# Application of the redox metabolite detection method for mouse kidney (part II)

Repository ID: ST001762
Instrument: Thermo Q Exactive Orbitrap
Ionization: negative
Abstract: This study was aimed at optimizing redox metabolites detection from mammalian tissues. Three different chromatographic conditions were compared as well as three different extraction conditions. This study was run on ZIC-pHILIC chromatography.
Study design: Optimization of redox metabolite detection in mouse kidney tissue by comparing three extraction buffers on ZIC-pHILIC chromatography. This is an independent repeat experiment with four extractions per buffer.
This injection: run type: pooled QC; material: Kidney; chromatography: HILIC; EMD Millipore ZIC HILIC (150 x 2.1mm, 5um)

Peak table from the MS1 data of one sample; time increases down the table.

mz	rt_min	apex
667.067	11.84	1.2e5
276.932	11.84	9.0e4
406.903	11.84	8.8e4
192.910	11.84	8.6e4
247.057	11.84	8.0e4
152.918	11.84	7.8e4
261.073	11.84	6.7e4
216.015	11.84	6.4e4
137.941	11.84	5.8e4
655.112	11.84	5.8e4
180.958	11.84	5.2e4
361.009	11.84	5.2e4
119.050	11.84	5.2e4
240.871	11.84	4.5e4
224.907	11.86	1.2e5
118.942	11.88	4.5e5
186.005	11.88	3.1e5
216.910	11.88	2.0e5
142.015	11.88	1.0e5
216.919	11.88	1.0e5
665.217	11.88	8.7e4
98.956	11.88	8.4e4
189.041	11.88	8.3e4
238.901	11.88	7.0e4
318.095	11.88	6.0e4
218.944	11.88	5.4e4
158.935	11.91	2.1e5
154.015	11.91	1.5e5
133.087	11.91	9.1e4
365.037	11.91	8.3e4
336.899	11.91	8.1e4
162.960	11.91	7.4e4
236.912	11.91	6.3e4
185.082	11.91	5.4e4
130.023	11.91	4.9e4
194.928	11.91	4.7e4
260.873	11.93	5.1e4
264.899	11.95	7.8e4
235.121	11.95	5.7e4
317.937	11.95	5.5e4
464.000	11.95	4.8e4
336.869	11.95	4.7e4
282.252	11.95	4.6e4
213.982	11.99	4.5e5
442.018	11.99	2.5e5
264.908	11.99	7.0e4
140.966	11.99	5.9e4
254.919	11.99	5.7e4
157.014	12.02	5.1e5
96.977	12.02	2.5e5
93.035	12.02	1.6e5
461.904	12.02	9.0e4
112.986	12.02	6.9e4
220.936	12.02	6.6e4
387.015	12.02	6.5e4
258.892	12.02	6.1e4
289.921	12.02	6.1e4
220.972	12.02	5.4e4
554.125	12.06	1.2e5
253.944	12.06	1.1e5
224.083	12.06	7.6e4
280.873	12.06	7.1e4
280.207	12.06	4.9e4
205.036	12.09	2.3e5
198.004	12.09	1.9e5
294.179	12.09	7.4e4
227.072	12.09	7.1e4
244.906	12.09	6.8e4
288.950	12.09	5.8e4
277.931	12.09	5.0e4
238.870	12.09	4.7e4
325.933	12.11	1.4e5
155.993	12.13	4.2e5
98.490	12.13	2.8e5
338.989	12.13	2.1e5
459.906	12.13	1.3e5
339.928	12.13	7.6e4
313.004	12.13	6.7e4
269.248	12.13	5.4e4
440.945	12.13	4.9e4
286.919	12.17	4.9e5
460.901	12.17	4.2e5
276.932	12.17	1.1e5
154.985	12.17	9.9e4
418.963	12.17	8.6e4
359.909	12.17	7.2e4
297.047	12.17	7.2e4
318.512	12.17	6.4e4
285.023	12.17	4.9e4
355.893	12.17	4.6e4
317.945	12.19	7.0e4
110.991	12.20	2.3e5
124.994	12.20	1.6e5
136.994	12.20	1.6e5
365.926	12.20	1.2e5
235.943	12.20	1.1e5
293.937	12.20	1.1e5
281.969	12.20	9.2e4
197.913	12.20	8.0e4
227.072	12.20	5.7e4
426.023	12.20	5.1e4
321.896	12.20	5.1e4
151.994	12.24	3.6e5
259.961	12.24	3.2e5
198.001	12.24	2.0e5
107.991	12.24	1.6e5
224.916	12.24	1.5e5
153.992	12.24	1.3e5
74.994	12.24	1.2e5
125.002	12.24	1.1e5
275.935	12.24	1.1e5
241.217	12.24	8.5e4
638.033	12.24	8.3e4
161.009	12.24	6.8e4
387.015	12.24	5.8e4
235.121	12.24	5.6e4
361.910	12.24	5.3e4
277.959	12.24	4.8e4
304.902	12.24	4.8e4
223.028	12.24	4.8e4
462.067	12.26	1.1e5
115.076	12.28	5.1e5
91.022	12.28	4.6e5
94.993	12.28	1.7e5
230.530	12.28	1.4e5
158.944	12.28	1.3e5
118.952	12.28	1.0e5
297.912	12.28	1.0e5
135.986	12.28	8.8e4
185.155	12.28	8.2e4
149.097	12.28	7.0e4
224.083	12.28	6.5e4
294.135	12.28	6.0e4
280.882	12.28	5.2e4
360.971	12.28	4.8e4
121.041	12.31	8.9e4
604.071	12.31	8.1e4
258.891	12.31	8.0e4
399.901	12.31	6.9e4
360.888	12.31	5.5e4
336.898	12.31	5.4e4
185.082	12.31	5.1e4
220.972	12.31	5.0e4
234.158	12.31	4.8e4
264.952	12.33	9.5e4
122.968	12.35	4.1e5
404.132	12.35	6.6e4
209.030	12.35	6.6e4
280.874	12.35	6.4e4
102.056	12.35	4.9e4
173.009	12.38	3.2e5
640.143	12.38	6.3e4
140.012	12.38	5.1e4
169.087	12.42	5.2e4
625.189	12.46	1.1e5
192.920	12.46	8.6e4
133.014	12.46	7.4e4
264.908	12.46	7.1e4
152.927	12.46	6.8e4
339.200	12.46	4.9e4
336.899	12.49	5.6e4
154.015	12.60	7.2e4
295.885	12.60	5.1e4
394.966	12.64	3.3e5
96.977	12.64	1.7e5
146.046	12.64	7.0e4
297.883	12.64	5.1e4
174.017	12.64	5.0e4
198.004	12.68	4.6e5
122.968	12.68	3.8e5
216.015	12.68	1.7e5
116.983	12.68	1.4e5
99.009	12.68	8.7e4
229.959	12.71	3.6e5
127.999	12.71	7.4e4
313.004	12.71	5.6e4
188.020	12.71	5.5e4
170.997	12.71	4.8e4
341.060	12.75	6.4e4
113.024	12.75	5.6e4
323.029	12.75	5.4e4
115.076	12.78	3.8e5
601.011	12.78	2.9e5
240.871	12.78	1.9e5
622.994	12.78	1.5e5
234.872	12.78	9.6e4
289.010	12.78	8.9e4
402.996	12.78	6.8e4
644.976	12.78	6.1e4
111.020	12.78	5.5e4
638.962	12.78	4.7e4
616.978	12.78	4.6e4
135.945	12.82	1.2e5
237.871	12.82	9.9e4
239.871	12.82	6.2e4
236.871	12.82	5.8e4
242.873	12.82	5.8e4
123.902	12.82	4.7e4
332.974	12.82	4.5e4
238.870	12.84	1.0e5
235.954	12.84	9.8e4
208.935	12.89	5.0e4
189.004	12.93	2.0e5
265.148	12.93	1.1e5
122.968	12.97	4.6e5
154.948	12.97	4.0e5
131.083	12.97	8.9e4
137.036	12.97	4.8e4
232.925	13.00	3.3e5
394.966	13.04	2.2e5
116.929	13.08	5.1e5
174.962	13.08	5.3e4
122.968	13.11	4.8e5
155.947	13.11	6.0e4
197.958	13.11	4.5e4
124.007	13.15	4.0e5
145.014	13.15	3.4e5
146.046	13.15	1.3e5
163.025	13.15	1.1e5
318.096	13.15	1.0e5
346.056	13.15	9.5e4
364.992	13.15	8.7e4
257.982	13.15	6.9e4
295.885	13.15	6.4e4
132.030	13.15	5.9e4
286.920	13.15	5.4e4
426.022	13.15	5.3e4
297.883	13.15	4.5e4
115.076	13.18	3.6e5
161.046	13.22	5.1e4
122.968	13.26	4.4e5
204.913	13.26	1.8e5
200.174	13.29	4.5e4
173.958	13.33	2.9e5
140.978	13.37	2.5e5
174.955	13.40	2.0e5
94.993	13.40	1.9e5
96.978	13.40	1.9e5
164.940	13.40	5.6e4
137.941	13.40	5.1e4
325.185	13.48	9.7e4
298.914	13.51	1.2e5
310.902	13.51	8.6e4
313.931	13.51	8.3e4
169.087	13.51	5.3e4
172.917	13.51	5.1e4
188.955	13.51	4.7e4
94.993	13.55	2.0e5
180.958	13.55	1.1e5
140.966	13.55	8.6e4
268.925	13.55	6.2e4
394.966	13.59	1.5e5
239.140	13.62	6.1e4
174.962	13.66	5.6e4
235.122	13.69	7.2e4
156.955	13.69	6.4e4
306.897	13.69	6.4e4
323.146	13.73	1.3e5
135.945	13.77	1.1e5
213.982	13.80	9.3e4
233.924	13.80	5.4e4
222.915	13.84	4.4e5
292.892	13.84	6.6e4
134.973	13.84	6.6e4
135.971	13.88	2.6e5
197.958	13.88	4.7e4
294.135	13.91	5.4e4
163.062	13.91	5.1e4
169.087	13.95	4.6e4
96.977	13.98	1.8e5
258.921	13.98	1.5e5
172.970	13.98	1.5e5
260.929	13.98	5.1e4
410.826	14.01	4.6e4
185.091	14.06	7.6e4
122.968	14.08	5.1e5
294.179	14.08	7.4e4
297.047	14.08	6.6e4
213.999	14.08	5.3e4
76.970	14.11	3.5e5
198.954	14.11	1.7e5
96.985	14.11	6.1e4
183.103	14.11	5.2e4
134.047	14.13	1.0e5
74.994	14.13	7.6e4
148.962	14.13	4.8e4
238.889	14.16	7.5e4
156.955	14.16	5.1e4
154.015	14.16	4.9e4
96.977	14.21	1.6e5
185.118	14.21	4.9e4
238.913	14.23	5.3e4
368.872	14.26	8.5e4
113.061	14.26	4.7e4
152.927	14.26	4.5e4
166.023	14.26	4.5e4
394.965	14.28	1.0e5
169.087	14.28	6.0e4
194.915	14.28	5.9e4
416.843	14.28	4.5e4
122.968	14.31	5.1e5
172.886	14.31	5.9e4
182.010	14.31	5.5e4
96.977	14.33	1.6e5
312.914	14.33	6.2e4
135.045	14.33	5.5e4
150.938	14.33	4.6e4
156.953	14.33	4.6e4
99.926	14.36	8.5e4
149.097	14.36	6.0e4
257.925	14.36	4.8e4
140.966	14.38	9.7e4
116.924	14.38	6.9e4
223.028	14.38	5.2e4
400.869	14.38	5.2e4
138.911	14.41	2.0e5
118.933	14.41	9.5e4
290.894	14.41	9.0e4
197.903	14.41	5.1e4
241.145	14.41	4.9e4
148.962	14.41	4.6e4
394.966	14.43	1.1e5
280.905	14.43	5.7e4
182.010	14.43	5.5e4
118.952	14.43	5.0e4
238.913	14.43	4.5e4
350.861	14.46	2.3e5
220.936	14.46	8.2e4
161.009	14.46	6.4e4
116.924	14.48	7.1e4
196.903	14.51	3.4e5
194.897	14.53	5.8e4
360.888	14.53	5.5e4
192.911	14.56	4.5e5
146.025	14.56	5.4e4
73.029	14.58	2.3e5
93.035	14.58	1.5e5
274.881	14.58	1.4e5
155.108	14.58	7.4e4
162.894	14.58	4.9e4
316.890	14.61	1.9e5
320.896	14.61	1.1e5
344.854	14.61	6.3e4
234.933	14.61	5.4e4
96.977	14.63	1.8e5
99.926	14.63	9.1e4
234.872	14.63	8.4e4
152.035	14.63	4.7e4
273.883	14.66	3.3e5
194.896	14.66	6.2e4
141.092	14.66	4.7e4
94.993	14.68	3.2e5
118.933	14.68	1.0e5
235.079	14.68	7.3e4
392.864	14.68	5.0e4
410.960	14.73	4.3e5
196.910	14.73	1.2e5
153.997	14.73	5.8e4
244.875	14.76	9.3e4
131.083	14.76	8.9e4
169.087	14.76	5.8e4
284.867	14.76	5.8e4
127.076	14.76	4.9e4
195.086	14.78	1.6e5
240.871	14.78	1.5e5
216.854	14.78	9.0e4
290.945	14.78	8.5e4
411.964	14.81	7.8e4
116.924	14.81	6.5e4
183.113	14.83	8.1e4
301.051	14.83	7.3e4
278.850	14.83	5.7e4
241.144	14.83	5.0e4
194.940	14.86	7.7e4
242.873	14.86	7.6e4
283.264	14.86	7.2e4
194.915	14.86	6.8e4
350.871	14.86	5.5e4
294.831	14.86	4.8e4
163.062	14.86	4.7e4
238.870	14.88	1.1e5
238.913	14.88	4.6e4
143.916	14.91	1.6e5
96.977	14.93	1.5e5
134.973	14.93	6.7e4
102.056	14.96	5.6e4
194.897	14.96	5.4e4
113.024	14.96	5.4e4
178.903	14.98	1.6e5
137.024	14.98	4.9e4
270.889	15.00	7.6e4
129.056	15.01	1.3e5
176.895	15.03	7.0e4
114.934	15.06	5.3e5
237.871	15.06	9.7e4
145.014	15.06	4.9e4
258.891	15.06	4.6e4
238.889	15.08	7.7e4
362.855	15.08	5.8e4
192.920	15.08	5.5e4
